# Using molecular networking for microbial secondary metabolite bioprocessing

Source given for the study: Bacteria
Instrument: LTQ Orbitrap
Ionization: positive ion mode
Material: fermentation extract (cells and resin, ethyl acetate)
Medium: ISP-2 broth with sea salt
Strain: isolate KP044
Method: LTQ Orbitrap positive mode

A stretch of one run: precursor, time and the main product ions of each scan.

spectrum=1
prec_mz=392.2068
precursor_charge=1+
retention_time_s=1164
MZ|height
105.0336|350
149.0234|2793
150.0269|254
160.0758|346
167.0340|883
178.0862|3464
206.0386|108
206.0811|10000
206.2109|120
224.0919|399
273.8184|315
279.1591|804
280.1625|135
374.1960|3286
//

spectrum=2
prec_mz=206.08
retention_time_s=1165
MZ|height
105.0337|2544
160.0758|4380
178.0862|10000
178.1893|153
//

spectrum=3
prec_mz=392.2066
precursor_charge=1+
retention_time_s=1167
MZ|height
105.0337|358
149.0235|1223
150.0269|127
160.0759|405
167.0342|355
178.0863|3696
206.0811|10000
206.2095|130
224.0919|501
273.8178|188
279.1590|400
374.1962|3655
//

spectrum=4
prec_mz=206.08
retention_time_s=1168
MZ|height
105.0336|2788
132.0812|131
160.0758|4368
177.8421|103
178.0862|10000
178.1890|125
204.2616|357
//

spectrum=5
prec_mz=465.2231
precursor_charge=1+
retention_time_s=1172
MZ|height
136.0395|107
164.0344|242
209.0923|430
219.0766|136
237.0869|2820
264.8948|101
265.0818|10000
265.2690|140
283.0925|185
447.2126|4648
//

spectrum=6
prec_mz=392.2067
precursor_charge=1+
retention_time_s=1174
MZ|height
105.0336|196
113.1327|468
149.0233|10000
150.0268|357
160.0758|263
167.0340|3264
178.0863|2382
192.0653|501
206.0811|8589
224.0924|259
273.8181|833
279.1590|3179
280.1625|227
374.1961|2512
//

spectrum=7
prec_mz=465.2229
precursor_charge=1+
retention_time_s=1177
MZ|height
136.0396|223
164.0345|399
209.0924|773
219.0767|254
221.0559|121
237.0870|3972
238.0906|193
264.8951|103
265.0819|10000
265.2689|147
266.0854|425
283.0927|244
447.2128|5513
448.2161|555
//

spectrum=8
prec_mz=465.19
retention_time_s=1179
MZ|height
136.0395|256
164.0344|452
209.0922|797
219.0765|247
221.0558|113
237.0869|4211
238.0904|251
265.0817|10000
265.2694|135
266.0853|531
283.0924|251
419.2176|130
447.2125|5679
448.2156|676
//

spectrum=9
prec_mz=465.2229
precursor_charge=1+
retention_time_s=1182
MZ|height
136.0395|218
164.0344|400
209.0922|708
219.0766|234
221.0559|113
237.0868|3938
238.0905|132
264.8949|106
265.0817|10000
265.2690|142
266.0853|267
283.0926|244
447.2124|5659
448.2155|370
//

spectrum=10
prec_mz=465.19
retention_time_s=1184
MZ|height
136.0393|195
164.0341|365
209.0919|718
219.0763|209
221.0556|114
237.0865|3743
265.0814|10000
265.2706|139
273.8176|114
283.0922|259
419.2169|112
447.2119|6479
//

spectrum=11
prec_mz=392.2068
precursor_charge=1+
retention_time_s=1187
MZ|height
105.0337|305
113.1327|263
149.0234|6387
150.0269|211
160.0759|333
167.0341|1975
178.0864|2893
206.0811|10000
224.0920|348
273.8182|121
279.1591|2064
280.1624|137
284.0784|117
374.1962|2981
//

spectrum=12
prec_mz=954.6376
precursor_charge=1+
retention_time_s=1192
MZ|height
273.8175|694
581.4013|823
657.4323|1141
671.4479|1122
728.4692|1390
770.5147|1218
796.5323|652
841.5525|6416
842.5567|1685
909.6151|1396
926.6417|2837
927.6450|971
936.6249|10000
937.6281|2971
//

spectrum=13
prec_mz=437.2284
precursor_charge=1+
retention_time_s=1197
MZ|height
136.0394|582
191.0815|456
192.0655|314
209.0921|2651
237.0342|106
237.0867|10000
237.2448|129
247.0712|288
255.0976|212
265.0818|1239
273.8181|287
283.0922|175
419.2172|5220
//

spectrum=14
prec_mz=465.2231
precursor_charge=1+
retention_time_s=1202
MZ|height
136.0395|307
164.0344|537
209.0922|1028
219.0766|354
221.0560|183
237.0869|4963
238.0904|422
265.0817|10000
265.2692|132
266.0852|790
283.0925|378
419.2177|120
447.2125|8413
448.2155|1531
//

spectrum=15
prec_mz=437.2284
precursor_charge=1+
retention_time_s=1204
MZ|height
136.0394|418
191.0816|430
192.0658|349
209.0921|2598
219.0764|139
237.0868|10000
237.2457|147
247.0712|763
255.0975|226
256.1898|151
265.0818|2729
273.8179|182
283.0927|496
419.2173|5620
//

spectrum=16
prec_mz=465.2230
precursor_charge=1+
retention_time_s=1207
MZ|height
136.0396|273
164.0345|525
209.0924|1037
219.0767|293
221.0560|189
237.0871|4731
238.0906|360
265.0818|10000
265.2708|131
266.0854|659
283.0928|386
419.2181|127
447.2129|8550
448.2159|1195
//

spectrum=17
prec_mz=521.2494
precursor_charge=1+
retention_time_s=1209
MZ|height
136.0391|203
155.1066|1627
164.0343|778
199.1969|131
219.0762|2695
247.0711|10000
247.2405|129
248.0557|396
257.1746|3835
264.1040|147
265.0816|7148
273.8181|969
284.0788|147
329.2843|157
//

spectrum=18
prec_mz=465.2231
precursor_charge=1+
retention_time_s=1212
MZ|height
136.0394|232
164.0343|401
209.0922|901
219.0765|255
221.0559|135
237.0868|4390
238.0904|181
265.0817|10000
265.2705|132
266.0853|396
283.0925|397
419.2175|138
447.2123|8911
448.2153|543
//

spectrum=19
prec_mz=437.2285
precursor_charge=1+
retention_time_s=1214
MZ|height
136.0394|243
164.0343|462
209.0922|1035
213.1487|207
219.0765|439
228.1958|206
237.0869|4551
247.0713|2791
256.1906|540
265.0818|10000
273.8185|501
274.2014|259
283.0924|1748
419.2173|5874
//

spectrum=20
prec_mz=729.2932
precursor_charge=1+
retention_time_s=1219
MZ|height
367.1365|390
385.1470|615
465.1369|180
493.1684|552
511.1772|174
553.1889|1337
554.1929|312
555.2050|274
581.2205|421
641.2415|10000
642.2449|2922
655.2564|187
669.2724|3953
670.2754|1278
//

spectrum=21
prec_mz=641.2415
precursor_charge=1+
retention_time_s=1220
MZ|height
273.8181|1174
297.0947|613
367.1361|1242
385.1469|1959
405.1161|522
465.1369|1240
493.1682|2115
494.1711|467
553.1887|10000
554.1923|2241
555.2046|2102
556.2087|565
581.2203|1938
582.2228|590
//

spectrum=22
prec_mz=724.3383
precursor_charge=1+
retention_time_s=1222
MZ|height
187.0604|792
239.0910|404
257.1021|5132
271.1180|327
273.8183|1005
284.0784|201
285.1336|602
327.1434|422
331.1386|243
345.1542|10000
359.1692|272
415.1958|538
645.3623|210
689.3009|1214
//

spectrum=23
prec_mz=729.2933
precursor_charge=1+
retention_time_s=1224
MZ|height
273.8181|566
367.1365|358
385.1471|665
493.1685|488
553.1888|1410
554.1927|308
581.2196|217
627.2244|216
641.2411|10000
642.2446|2852
655.2565|801
656.2584|215
669.2722|2344
670.2756|684
//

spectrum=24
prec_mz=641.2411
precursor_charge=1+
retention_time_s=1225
MZ|height
204.1875|519
273.8183|2771
284.0795|619
297.0941|717
329.2609|645
367.1373|1285
385.1467|1906
465.1367|1301
493.1690|2180
553.1888|10000
554.1916|1886
555.2045|1903
581.2196|1710
582.2219|536
//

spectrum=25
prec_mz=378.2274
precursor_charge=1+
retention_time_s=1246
MZ|height
105.0335|692
160.0758|274
178.0862|5718
188.0704|4255
206.0809|10000
206.2091|144
224.0915|6538
224.2368|107
256.1905|416
273.8178|357
360.2166|5972
//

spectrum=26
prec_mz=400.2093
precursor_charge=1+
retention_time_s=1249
MZ|height
228.0635|134
246.0739|345
273.8183|267
356.1833|1825
357.1868|333
382.1991|10000
383.2024|2302
//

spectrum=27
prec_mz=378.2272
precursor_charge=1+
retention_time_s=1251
MZ|height
102.0552|114
105.0337|670
160.0759|284
178.0864|5679
188.0707|4468
206.0812|10000
206.2098|111
224.0918|6401
256.1909|381
273.8184|336
360.2170|6016
//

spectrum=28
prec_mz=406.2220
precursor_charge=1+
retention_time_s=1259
MZ|height
105.0336|341
160.0759|378
178.0863|3904
206.0811|10000
206.2095|151
224.0919|556
273.8183|235
388.2119|3772
//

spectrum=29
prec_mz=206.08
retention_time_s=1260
MZ|height
105.0337|2253
160.0758|3491
178.0862|10000
//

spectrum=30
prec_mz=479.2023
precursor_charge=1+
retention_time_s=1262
MZ|height
209.0921|113
237.0868|3245
238.0904|343
265.0815|10000
265.2697|128
266.0849|1158
461.2282|617
462.2317|128
//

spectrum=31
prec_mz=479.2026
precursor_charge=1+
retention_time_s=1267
MZ|height
136.0394|100
164.0344|247
209.0922|470
219.0766|137
237.0868|3662
238.0904|380
265.0816|10000
265.2687|138
266.0851|991
283.0924|122
461.2282|2800
462.2318|621
//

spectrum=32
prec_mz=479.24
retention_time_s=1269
MZ|height
136.0394|117
164.0344|313
209.0922|513
219.0765|177
237.0868|3970
238.0903|387
265.0815|10000
265.2687|148
266.0850|1106
283.0924|146
461.2282|3152
462.2314|687
//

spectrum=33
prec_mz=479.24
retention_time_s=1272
MZ|height
164.0344|245
209.0922|439
219.0765|142
237.0869|3872
238.0904|396
265.0816|10000
265.2694|134
266.0850|1182
283.0924|118
461.2283|2651
462.2314|630
//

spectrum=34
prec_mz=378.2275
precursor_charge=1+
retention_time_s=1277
MZ|height
105.0335|693
160.0756|330
178.0860|5737
188.0703|4558
206.0808|10000
206.2095|139
208.0600|127
224.0913|6362
228.1959|128
256.1903|418
273.8177|198
360.2162|6025
//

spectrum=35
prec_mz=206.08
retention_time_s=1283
MZ|height
105.0336|2703
160.0757|3970
178.0860|10000
178.1896|136
188.0707|114
//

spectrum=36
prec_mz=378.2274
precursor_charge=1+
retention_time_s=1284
MZ|height
105.0334|606
160.0754|265
178.0860|5566
188.0704|4443
199.1669|117
204.1882|153
206.0808|10000
208.0601|579
224.0914|5923
252.0668|119
256.1905|389
273.8176|839
284.0778|150
360.2162|5903
//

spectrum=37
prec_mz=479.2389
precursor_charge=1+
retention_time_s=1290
MZ|height
164.0344|199
209.0920|462
219.0758|142
237.0870|2773
247.0719|113
251.0654|127
264.1044|105
265.0819|10000
265.1440|117
265.2710|146
273.8184|546
283.0925|217
284.0781|101
461.2285|5151
//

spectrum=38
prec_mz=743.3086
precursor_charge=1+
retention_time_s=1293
MZ|height
273.8182|450
385.1472|309
399.1621|285
493.1690|354
567.2045|1246
568.2073|275
581.2202|285
641.2411|506
655.2567|10000
656.2599|3049
669.2723|2480
670.2749|821
683.2877|1115
684.2919|386
//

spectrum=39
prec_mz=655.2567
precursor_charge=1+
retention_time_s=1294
MZ|height
273.8181|1991
367.1365|486
381.1531|517
385.1471|1012
399.1622|736
479.1519|1020
493.1680|903
507.1837|828
567.2041|10000
568.2072|2065
569.2197|2444
570.2215|583
581.2198|1427
595.2349|983
//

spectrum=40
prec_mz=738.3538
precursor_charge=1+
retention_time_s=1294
MZ|height
204.1931|467
239.0916|482
252.0892|393
257.1021|5210
271.1176|5757
273.8183|2416
285.1332|1832
299.1499|357
331.1390|971
345.1544|10000
359.1699|4714
373.1864|907
645.3529|448
703.3179|1346
//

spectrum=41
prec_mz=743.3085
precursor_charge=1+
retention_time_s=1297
MZ|height
273.8181|652
385.1478|267
511.1775|317
567.2040|749
569.2190|314
581.2202|460
641.2411|1014
642.2466|299
655.2564|10000
656.2598|2708
669.2720|4172
670.2751|1302
683.2874|4111
684.2905|1429
//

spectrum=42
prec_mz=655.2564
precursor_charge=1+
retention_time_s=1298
MZ|height
273.8183|4434
329.2459|710
399.1626|741
479.1509|1322
493.1693|1120
567.2043|10000
568.2081|2406
569.2200|5288
570.2226|1329
581.2202|2465
582.2290|837
595.2373|2402
596.2375|1320
645.3201|1182
//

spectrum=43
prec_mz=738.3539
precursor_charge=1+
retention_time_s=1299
MZ|height
197.0805|715
257.1022|8320
271.1177|10000
273.8170|811
284.0787|615
285.1333|1835
299.1485|1108
329.2468|654
331.1390|656
345.1543|7422
359.1698|3320
373.1846|1024
645.3278|795
703.3154|707
//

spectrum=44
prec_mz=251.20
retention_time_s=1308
MZ|height
95.0856|272
109.1012|261
121.1013|702
133.1012|267
139.1116|511
149.1324|300
151.1113|232
155.1066|10000
181.1217|210
191.1794|598
205.1949|724
215.1793|2200
223.2052|611
233.1898|4248
//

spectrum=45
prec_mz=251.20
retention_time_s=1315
MZ|height
109.1012|909
133.1013|1464
135.1169|890
149.1325|1036
151.1118|634
155.1066|1333
159.1168|762
167.1067|853
167.1430|875
181.1222|675
191.1793|1921
205.1949|2976
215.1793|6387
233.1898|10000
//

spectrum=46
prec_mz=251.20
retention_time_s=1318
MZ|height
109.1012|761
133.1011|1246
135.1167|822
149.1323|1064
151.1117|801
159.1169|686
167.1065|793
167.1429|709
181.1220|741
191.1791|2139
195.1380|755
205.1946|2896
215.1790|6465
233.1895|10000
//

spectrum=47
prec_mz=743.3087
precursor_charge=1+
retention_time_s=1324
MZ|height
273.8178|1863
511.1794|410
569.2184|416
581.2184|701
595.2362|701
609.2497|667
641.2701|379
645.2907|428
655.2568|10000
656.2604|2678
669.2718|9229
670.2750|2854
683.2874|9321
684.2905|2808
//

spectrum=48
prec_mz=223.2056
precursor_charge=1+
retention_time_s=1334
MZ|height
123.1168|583
132.1725|208
149.0230|1324
160.9759|772
165.0548|202
177.0542|2136
178.1227|265
195.1178|219
196.1329|945
199.1793|280
200.9719|589
204.1920|271
205.1214|329
205.1945|10000
//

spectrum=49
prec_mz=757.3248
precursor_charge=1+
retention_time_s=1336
MZ|height
273.8182|748
385.1469|287
399.1625|322
507.1845|306
567.2038|627
581.2190|632
609.2498|577
655.2563|3977
656.2596|1083
669.2718|10000
670.2750|3179
683.2873|689
697.3028|8901
698.3065|2961
//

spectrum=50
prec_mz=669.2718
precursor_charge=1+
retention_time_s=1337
MZ|height
273.8182|4897
284.0797|1061
395.1685|974
399.1628|1016
493.1680|1119
521.2001|939
567.2036|4216
569.2200|1771
581.2200|10000
582.2239|1864
583.2351|4285
584.2417|912
609.2513|3899
610.2548|1390
//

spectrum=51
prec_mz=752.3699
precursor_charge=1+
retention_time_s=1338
MZ|height
197.0817|508
199.1860|393
257.1020|3469
271.1175|2971
273.8182|2512
285.1334|2627
329.2665|424
345.1544|2515
359.1698|7383
373.1856|10000
443.2291|576
448.1691|501
645.3632|638
717.3287|1277
//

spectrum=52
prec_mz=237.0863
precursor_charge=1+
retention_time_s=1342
MZ|height
103.9199|228
136.0392|10000
136.1083|216
137.0427|382
154.0497|903
155.0413|242
164.0340|1166
191.0812|9243
192.0845|572
199.1819|316
202.1632|193
204.1876|370
209.0917|2913
219.0757|396
//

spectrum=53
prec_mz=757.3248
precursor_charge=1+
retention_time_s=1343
MZ|height
273.8180|697
385.1464|322
567.2039|922
581.2191|787
595.2350|344
609.2490|329
655.2563|4961
656.2596|1338
669.2718|10000
670.2746|3032
683.2872|1370
684.2910|351
697.3027|6147
698.3060|2128
//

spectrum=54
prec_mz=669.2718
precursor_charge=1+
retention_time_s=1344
MZ|height
273.8179|4485
399.1624|1169
413.1793|833
479.1557|1266
493.1672|935
507.1846|1164
567.2036|5967
568.2070|1389
569.2168|1122
581.2194|10000
582.2227|2404
583.2352|2468
609.2510|2269
645.3575|900
//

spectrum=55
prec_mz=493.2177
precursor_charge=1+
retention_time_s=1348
MZ|height
237.0869|3403
238.0903|363
265.0815|10000
265.2708|129
266.0848|1316
//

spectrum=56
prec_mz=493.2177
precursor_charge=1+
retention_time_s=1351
MZ|height
237.0868|3521
238.0903|395
265.0815|10000
265.2699|132
266.0849|1237
//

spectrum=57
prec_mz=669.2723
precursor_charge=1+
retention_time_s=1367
MZ|height
273.8180|1790
367.1360|705
385.1471|712
413.1765|398
433.1463|372
493.1682|1300
511.1792|616
567.2014|356
581.2198|10000
582.2231|2380
583.2354|4668
584.2388|937
609.2510|710
645.3573|409
//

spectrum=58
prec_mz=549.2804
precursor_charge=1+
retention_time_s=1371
MZ|height
164.0343|764
183.1380|2803
199.1773|123
204.1906|107
219.0764|3066
247.0712|10000
248.0552|376
265.0817|8105
265.7449|107
273.8181|726
284.0786|122
285.2059|5317
329.2519|127
448.1479|124
//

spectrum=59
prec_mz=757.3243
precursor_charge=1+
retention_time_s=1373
MZ|height
273.8181|1307
581.2200|671
583.2339|307
595.2357|326
609.2513|446
645.3472|274
655.2589|2362
656.2612|782
669.2720|10000
670.2755|3123
683.2875|2366
684.2905|701
697.3027|5957
698.3062|1987
//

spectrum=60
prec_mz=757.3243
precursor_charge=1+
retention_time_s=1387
MZ|height
273.8179|548
385.1477|172
511.1787|235
581.2195|648
583.2346|458
609.2513|834
610.2526|229
655.2572|401
669.2720|10000
670.2751|3257
683.2877|1104
684.2912|299
697.3029|5708
698.3066|2024
//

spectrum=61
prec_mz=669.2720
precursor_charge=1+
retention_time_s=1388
MZ|height
273.8181|2507
329.2513|536
385.1475|628
451.1569|580
495.1830|927
511.1770|754
523.2155|535
581.2197|10000
582.2228|2262
583.2354|7090
584.2387|1912
595.2358|928
609.2512|8408
610.2554|1925
//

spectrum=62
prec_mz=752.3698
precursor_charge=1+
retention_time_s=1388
MZ|height
197.0811|494
257.1021|5361
271.1175|1316
272.3009|188
273.0510|175
273.8196|209
285.1332|10000
299.1485|179
329.2668|230
345.1544|821
359.1697|313
373.1859|1627
448.1716|201
645.3672|327
//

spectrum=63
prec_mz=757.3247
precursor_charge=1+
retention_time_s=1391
MZ|height
273.8178|340
511.1781|243
539.2106|188
581.2200|597
583.2357|532
609.2513|887
610.2554|229
655.2572|325
669.2722|10000
670.2754|3079
683.2874|1334
684.2905|527
697.3030|6172
698.3065|2006
//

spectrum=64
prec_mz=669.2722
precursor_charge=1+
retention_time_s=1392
MZ|height
273.8181|2266
448.1760|538
495.1819|1057
511.1787|839
523.2158|594
539.2078|633
581.2201|10000
582.2238|2328
583.2354|7549
584.2382|1963
595.2347|1216
609.2512|8296
610.2537|2250
645.3734|562
//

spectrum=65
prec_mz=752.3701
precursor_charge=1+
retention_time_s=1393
MZ|height
197.0809|426
199.1899|185
257.1021|5591
271.1175|2800
273.8182|1333
284.0791|302
285.1332|10000
299.1485|491
345.1542|691
359.1705|303
373.1857|1592
448.1755|212
645.3790|268
651.8937|205
//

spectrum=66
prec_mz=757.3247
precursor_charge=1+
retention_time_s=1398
MZ|height
273.0526|355
525.1961|423
581.2211|428
583.2377|472
595.2354|622
609.2507|833
645.3823|396
655.2606|406
669.2729|10000
670.2760|3037
683.2884|7725
684.2915|2334
697.3039|3970
698.3063|1102
//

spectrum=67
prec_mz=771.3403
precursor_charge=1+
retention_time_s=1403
MZ|height
273.8182|699
493.1685|368
581.2204|1109
582.2218|313
595.2362|866
609.2494|352
669.2722|5117
670.2754|1552
683.2877|10000
684.2912|3044
697.3037|2888
698.3063|1026
711.3191|2673
712.3214|928
//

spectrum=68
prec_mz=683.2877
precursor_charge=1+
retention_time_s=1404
MZ|height
273.8186|4224
493.1688|1693
507.1839|932
521.1988|1282
535.2159|838
581.2205|6401
582.2242|1245
583.2356|1004
595.2364|10000
596.2405|2593
597.2521|2382
609.2525|1674
623.2669|955
645.3493|938
//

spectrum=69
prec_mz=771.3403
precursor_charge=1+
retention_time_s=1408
MZ|height
273.8179|551
507.1821|314
521.1981|310
581.2195|1031
582.2233|321
595.2350|903
609.2496|374
669.2718|4084
670.2748|1288
683.2871|10000
684.2905|3274
697.3029|3352
698.3055|1073
711.3176|983
//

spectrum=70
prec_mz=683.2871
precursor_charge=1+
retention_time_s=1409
MZ|height
273.8182|3269
329.2752|628
395.1689|687
399.1616|834
493.1675|1197
507.1834|1530
521.1987|988
581.2200|4417
582.2239|1148
583.2380|698
595.2354|10000
596.2393|2803
597.2507|2168
609.2509|1498
//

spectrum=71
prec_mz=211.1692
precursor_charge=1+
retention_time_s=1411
MZ|height
67.0543|464
81.0699|792
95.0855|2744
109.1011|4185
121.1011|665
123.1168|961
133.1011|459
135.1167|639
137.0959|682
151.1479|1377
165.1634|10000
175.1477|5913
183.1490|620
193.1583|4971
//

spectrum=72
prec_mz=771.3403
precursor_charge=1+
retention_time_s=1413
MZ|height
413.1791|196
507.1845|202
581.2202|356
583.2371|208
595.2369|884
596.2393|255
597.2518|260
669.2731|2410
670.2762|690
683.2883|10000
684.2916|3164
697.3038|2257
698.3070|785
711.3197|210
//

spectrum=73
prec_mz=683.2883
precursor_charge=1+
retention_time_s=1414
MZ|height
273.8181|1462
381.1510|605
399.1634|830
493.1681|628
507.1840|1147
521.1984|482
525.1949|462
581.2194|2256
583.2343|965
595.2353|10000
596.2393|2372
597.2507|3594
598.2541|844
609.2509|789
//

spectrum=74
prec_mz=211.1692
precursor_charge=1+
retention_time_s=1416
MZ|height
67.0543|499
81.0699|717
95.0855|2864
109.1011|4556
121.1011|673
123.1168|917
133.1011|490
135.1167|776
137.0960|689
151.1479|1426
165.1634|10000
175.1478|5762
193.1583|4609
211.1689|1737
//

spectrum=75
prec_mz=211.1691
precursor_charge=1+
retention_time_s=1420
MZ|height
81.0698|761
95.0854|2993
109.1010|4792
119.0855|580
121.1011|668
123.1167|1024
133.1011|518
135.1167|750
137.0959|699
151.1478|1521
165.1633|10000
175.1477|5674
193.1582|4597
211.1688|2434
//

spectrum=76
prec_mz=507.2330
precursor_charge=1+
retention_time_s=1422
MZ|height
237.0866|3511
238.0901|389
264.8947|111
265.0813|10000
265.2683|149
266.0847|1188
//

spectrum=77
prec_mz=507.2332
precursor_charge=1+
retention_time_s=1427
MZ|height
237.0869|3711
238.0904|425
265.0815|10000
265.2689|138
266.0849|1342
//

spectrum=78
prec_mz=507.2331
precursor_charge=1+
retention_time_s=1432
MZ|height
237.0868|3423
238.0903|394
264.8947|106
265.0815|10000
265.2686|145
266.0849|1224
//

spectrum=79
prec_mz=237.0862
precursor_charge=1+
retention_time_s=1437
MZ|height
56.9873|195
84.9519|194
93.8715|210
96.8928|193
136.0391|10000
136.1082|224
137.0426|460
154.0496|773
164.0338|1245
191.0810|8496
192.0842|415
199.1880|278
209.0916|3469
219.0760|452
//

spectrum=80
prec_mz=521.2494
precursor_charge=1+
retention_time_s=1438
MZ|height
237.0867|2576
257.1745|116
261.0866|311
265.0815|10000
265.2704|124
273.8178|368
279.0972|4656
//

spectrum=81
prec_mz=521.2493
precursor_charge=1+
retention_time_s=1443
MZ|height
237.0870|2471
257.1744|135
261.0872|146
265.0818|10000
265.2693|105
266.0852|175
273.8177|112
279.0976|1846
//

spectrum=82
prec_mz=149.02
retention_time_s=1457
MZ|height
65.8852|695
65.9616|635
118.0965|584
121.0283|5410
144.9537|622
149.0232|10000
//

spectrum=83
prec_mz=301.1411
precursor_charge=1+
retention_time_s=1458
MZ|height
84.0410|287
107.8632|370
109.0579|324
136.8292|346
164.1479|421
204.1916|355
245.0779|10000
264.1035|579
265.0588|309
270.7725|318
273.8176|3196
283.2624|722
284.0784|710
//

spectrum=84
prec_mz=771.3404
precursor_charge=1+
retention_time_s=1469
MZ|height
273.8182|726
525.1920|289
595.2366|629
597.2525|493
609.2520|863
623.2672|334
669.2726|1683
670.2747|527
683.2881|10000
684.2915|3264
697.3037|5854
698.3069|2007
711.3198|1648
712.3221|710
//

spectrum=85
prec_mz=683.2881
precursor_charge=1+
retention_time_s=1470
MZ|height
272.0197|1101
273.8186|1562
284.0784|1322
329.2555|1163
581.2209|1289
583.2342|1449
595.2357|10000
596.2377|1632
597.2513|6045
598.2558|1887
609.2513|6094
610.2535|1689
623.2657|2001
645.3422|1351
//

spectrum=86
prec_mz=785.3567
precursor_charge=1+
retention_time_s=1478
MZ|height
273.8180|445
413.1783|248
507.1832|191
521.1998|207
595.2357|642
609.2506|801
610.2545|247
611.2685|243
683.2878|3572
684.2911|1047
697.3028|10000
698.3062|3276
711.3187|2008
712.3216|640
//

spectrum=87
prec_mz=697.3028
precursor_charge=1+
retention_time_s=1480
MZ|height
273.8183|2876
395.1663|1023
413.1792|984
507.1821|886
521.1996|1562
595.2356|3774
596.2386|1074
597.2517|1909
609.2512|10000
610.2540|2673
611.2665|2498
612.2680|715
623.2675|612
645.3704|825
//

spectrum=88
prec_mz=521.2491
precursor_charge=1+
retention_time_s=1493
MZ|height
191.0818|123
237.0869|3689
238.0905|496
264.8950|106
265.0817|10000
265.2687|147
266.0851|1344
//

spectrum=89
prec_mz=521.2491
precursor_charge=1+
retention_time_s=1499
MZ|height
191.0817|121
237.0869|3428
238.0904|428
265.0196|104
265.0817|10000
265.2707|129
266.0851|1215
//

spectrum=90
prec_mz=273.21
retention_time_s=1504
MZ|height
121.1013|261
139.1119|494
149.0962|370
167.1069|152
171.1382|109
185.1173|935
203.1277|3225
217.1434|5718
241.1802|111
259.1902|10000
//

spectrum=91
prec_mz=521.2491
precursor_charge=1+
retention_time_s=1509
MZ|height
191.0815|123
237.0867|3804
238.0902|483
265.0814|10000
265.2705|136
266.0847|1445
//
